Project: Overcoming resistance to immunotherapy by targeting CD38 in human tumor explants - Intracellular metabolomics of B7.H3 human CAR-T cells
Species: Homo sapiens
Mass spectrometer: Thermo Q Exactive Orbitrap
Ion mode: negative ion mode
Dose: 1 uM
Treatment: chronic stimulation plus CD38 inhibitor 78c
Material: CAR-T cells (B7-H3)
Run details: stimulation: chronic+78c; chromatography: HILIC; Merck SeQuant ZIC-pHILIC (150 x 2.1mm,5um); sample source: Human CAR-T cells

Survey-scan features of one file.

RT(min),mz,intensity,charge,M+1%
17.89,860.717,6.8e5,-,-
17.89,661.449,6.4e5,-,-
17.89,697.106,5.7e5,-,-
17.89,919.700,4.7e5,-,-
17.89,482.870,4.4e5,-,-
17.89,103.411,4.3e5,-,-
17.91,228.922,1.4e6,-,-
17.91,389.876,1.3e6,-,-
17.91,845.226,1.3e6,-,-
17.91,803.071,9.7e5,-,-
17.91,82.975,9.4e5,-,-
17.91,315.401,8.9e5,-,-
17.91,684.109,7.8e5,-,-
17.91,185.971,7.7e5,-,-
17.91,754.419,6.8e5,-,-
17.91,228.916,6.5e5,-,-
17.91,376.886,5.0e5,-,-
17.91,349.389,3.8e5,-,-
17.93,792.242,1.4e6,-,-
17.93,335.397,1.4e6,-,-
17.93,966.013,1.2e6,-,-
17.93,171.960,1.1e6,-,-
17.93,190.943,9.9e5,-,-
17.93,163.016,5.7e5,-,-
17.93,373.884,4.9e5,-,-
17.93,228.949,3.4e5,-,-
17.93,87.973,2.8e5,-,-
17.93,333.898,2.4e5,-,-
17.94,188.956,9.3e5,-,-
17.94,306.921,5.1e5,-,-
17.96,270.941,9.9e5,-,-
17.96,376.906,7.2e5,-,-
17.96,878.711,6.8e5,-,-
17.96,767.750,6.2e5,-,-
17.96,168.961,5.0e5,-,-
17.96,369.385,4.3e5,-,-
17.96,183.983,4.1e5,-,-
17.96,230.946,2.5e5,-,-
17.96,84.990,2.4e5,-,-
17.98,167.960,8.7e5,-,-
17.98,101.989,7.0e5,-,-
17.98,82.975,6.3e5,-,-
17.98,372.893,3.8e5,-,-
17.98,909.034,3.7e5,-,-
17.98,228.840,3.6e5,-,-
17.98,242.944,3.2e5,-,-
17.98,184.972,3.1e5,-,-
17.98,228.894,2.9e5,-,-
17.98,412.885,2.6e5,-,-
18.00,266.928,5.2e5,-,-
18.00,940.689,4.4e5,-,-
18.00,478.856,2.8e5,-,-
18.00,163.112,2.6e5,-,-
18.00,168.972,2.4e5,-,-
18.02,229.025,2.9e5,-,-
18.04,100.982,3.4e5,-,-
18.04,273.924,2.1e5,-,-
18.06,142.982,3.0e5,-,-
18.08,194.939,2.0e5,-,-
18.08,81.015,1.9e5,-,-
18.10,865.373,3.3e5,-,-
18.10,141.981,2.3e5,-,-
18.12,138.941,1.1e6,-,-
18.12,620.784,9.6e5,-,-
18.12,794.729,4.7e5,-,-
18.12,900.694,2.3e5,-,-
18.14,116.959,1.3e6,-,-
18.14,562.798,1.3e6,-,-
18.14,200.957,4.1e5,-,-
18.14,587.797,4.1e5,-,-
18.14,759.409,3.4e5,-,-
18.14,724.086,3.3e5,-,-
18.14,134.985,2.9e5,-,-
18.14,662.774,2.9e5,-,-
18.14,830.050,2.6e5,-,-
18.14,621.286,2.1e5,-,-
18.15,746.745,9.3e5,1,21
18.15,726.748,8.5e5,-,-
18.15,673.767,8.3e5,1,23
18.15,640.780,8.1e5,-,-
18.15,693.763,7.5e5,1,31
18.15,779.732,7.1e5,-,-
18.15,832.712,5.7e5,-,-
18.15,852.714,4.8e5,1,31
18.15,799.728,4.6e5,-,-
18.15,905.692,4.2e5,-,-
18.15,328.887,4.0e5,-,-
18.15,885.696,3.3e5,-,-
18.15,356.373,2.8e5,2,72
18.15,808.061,2.8e5,-,-
18.15,913.678,2.3e5,-,-
18.15,674.269,2.0e5,2,93
18.15,813.386,1.8e5,-,-
18.15,524.804,1.7e5,-,-
18.17,628.771,1.4e6,1,16
18.17,840.702,1.1e6,1,13
18.17,734.735,1.0e6,1,17
18.17,946.667,5.8e5,1,31
18.17,567.801,5.5e5,-,-
18.17,754.733,3.5e5,-,-
18.17,807.715,3.0e5,-,-
18.17,668.762,2.7e5,-,-
18.17,893.681,2.5e5,1,64
18.17,500.823,2.5e5,-,-
18.17,342.882,2.4e5,-,-
18.17,860.697,2.3e5,-,-
18.17,737.417,1.8e5,-,-
18.17,302.890,1.8e5,-,-
18.19,681.754,5.5e5,1,24
18.19,648.767,4.9e5,-,-
18.19,701.750,4.7e5,-,-
18.19,787.718,3.3e5,1,41
18.19,595.783,2.6e5,-,-
18.19,924.680,2.5e5,-,-
18.21,284.897,9.0e5,-,-
18.21,575.787,3.9e5,-,-
18.21,709.737,3.2e5,-,-
18.21,795.704,2.6e5,-,-
18.21,762.720,2.3e5,-,-
18.21,469.823,2.2e5,-,-
18.21,815.702,1.8e5,-,-
18.23,363.859,7.6e5,1,18
18.23,180.932,5.9e5,-,-
18.23,856.676,5.4e5,-,-
18.23,288.895,4.8e5,-,-
18.23,750.711,4.5e5,1,24
18.23,383.855,4.4e5,-,-
18.23,222.923,4.4e5,-,-
18.23,656.754,3.7e5,-,-
18.23,742.721,3.6e5,-,-
18.23,689.741,3.6e5,1,33
18.23,962.641,3.5e5,-,-
18.23,603.770,2.6e5,-,-
18.23,540.777,2.2e5,-,-
18.23,770.707,1.9e5,-,-
18.23,803.691,1.8e5,-,-
18.23,823.688,1.6e5,-,-
18.25,644.745,6.6e5,1,24
18.25,697.728,3.4e5,1,36
18.25,636.758,2.9e5,1,37
18.25,664.740,2.9e5,1,32
18.25,583.774,2.8e5,-,-
18.25,477.810,2.6e5,-,-
18.25,184.929,2.3e5,-,-
18.25,717.723,2.3e5,1,39
18.25,978.614,2.3e5,-,-
18.25,516.797,2.2e5,-,-
18.25,119.001,1.6e5,-,-
18.27,200.941,1.5e6,-,-
18.27,472.807,1.1e6,1,7
18.27,538.778,8.2e5,-,-
18.27,424.828,6.7e5,1,27
18.27,578.772,4.5e5,-,-
18.27,872.650,3.3e5,-,-
18.27,140.939,2.9e5,-,-
18.27,371.846,2.7e5,-,-
18.27,611.759,2.7e5,1,41
18.27,652.732,2.5e5,1,59
18.27,591.762,2.3e5,1,49
18.27,161.957,2.3e5,-,-
18.27,672.728,2.0e5,1,57
18.27,758.698,1.9e5,-,-
18.27,811.677,1.6e5,1,37
18.29,72.970,9.9e5,-,-
18.29,156.952,8.5e5,-,-
18.29,660.718,4.1e5,1,28
18.29,120.972,3.5e5,-,-
18.29,766.685,3.3e5,1,23
18.29,594.746,3.1e5,-,-
18.29,888.622,2.5e5,-,-
18.29,304.869,2.3e5,-,-
18.29,485.797,2.3e5,-,-
18.29,599.749,2.0e5,1,35
18.29,391.842,1.9e5,-,-
18.29,627.733,1.8e5,1,45
18.29,705.715,1.8e5,1,56
18.29,379.833,1.6e5,-,-
18.31,141.973,2.7e5,-,-
18.31,607.735,1.7e5,1,50
18.31,680.717,1.7e5,-,-
18.33,448.789,1.1e6,-,-
18.33,782.658,2.3e5,1,37
18.33,668.706,1.8e5,-,-
18.33,721.688,1.7e5,1,49
18.33,615.724,1.6e5,1,52
18.35,488.781,6.0e5,-,-
18.35,194.908,5.0e5,-,-
18.35,554.754,4.8e5,-,-
18.35,440.802,3.1e5,1,38
18.35,676.694,2.9e5,1,37
18.35,384.815,2.2e5,-,-
18.35,493.784,2.2e5,-,-
18.35,216.915,1.7e5,-,-
18.37,342.825,1.2e6,-,-
18.37,382.817,1.1e6,-,-
18.37,276.853,1.0e6,-,-
18.37,236.860,8.8e5,-,-
18.37,198.905,6.9e5,-,-
18.37,398.791,3.9e5,-,-
18.37,570.728,3.4e5,-,-
18.37,504.755,3.4e5,-,-
18.37,154.915,2.6e5,-,-
18.37,450.787,2.4e5,-,-
18.37,278.851,2.4e5,-,-
18.37,344.823,2.3e5,-,-
18.37,692.668,1.9e5,1,34
18.37,635.719,1.6e5,1,53
18.39,464.763,5.2e5,1,7
18.39,358.799,2.8e5,-,-
18.39,97.984,2.2e5,-,-
18.39,238.859,2.0e5,-,-
18.39,586.702,1.7e5,-,-
18.41,320.843,1.6e5,-,-
18.53,166.054,4.6e5,-,-
18.53,156.908,4.1e5,-,-
18.59,94.993,7.9e5,-,-
18.73,94.993,7.7e5,-,-
18.81,334.896,1.1e6,-,-
18.81,268.924,7.2e5,-,-
18.81,294.903,7.0e5,1,4
18.87,400.868,6.5e5,-,-
18.87,440.860,2.4e5,-,-
18.89,94.993,8.7e5,-,-
18.89,312.914,2.4e5,-,-
18.99,94.993,9.2e5,-,-
19.11,94.993,1.0e6,-,-
19.34,94.993,9.5e5,-,-
19.38,83.025,4.6e5,-,-
19.38,99.020,2.3e5,-,-
19.38,111.020,2.2e5,-,-
19.38,100.004,1.9e5,-,-
19.38,96.009,1.8e5,-,-
19.38,109.040,1.8e5,-,-
19.38,113.035,1.8e5,-,-
19.38,86.025,1.6e5,-,-
19.38,114.019,1.6e5,-,-
19.54,94.993,1.1e6,-,-
19.78,91.022,3.8e5,-,-
19.96,95.980,7.5e5,-,-
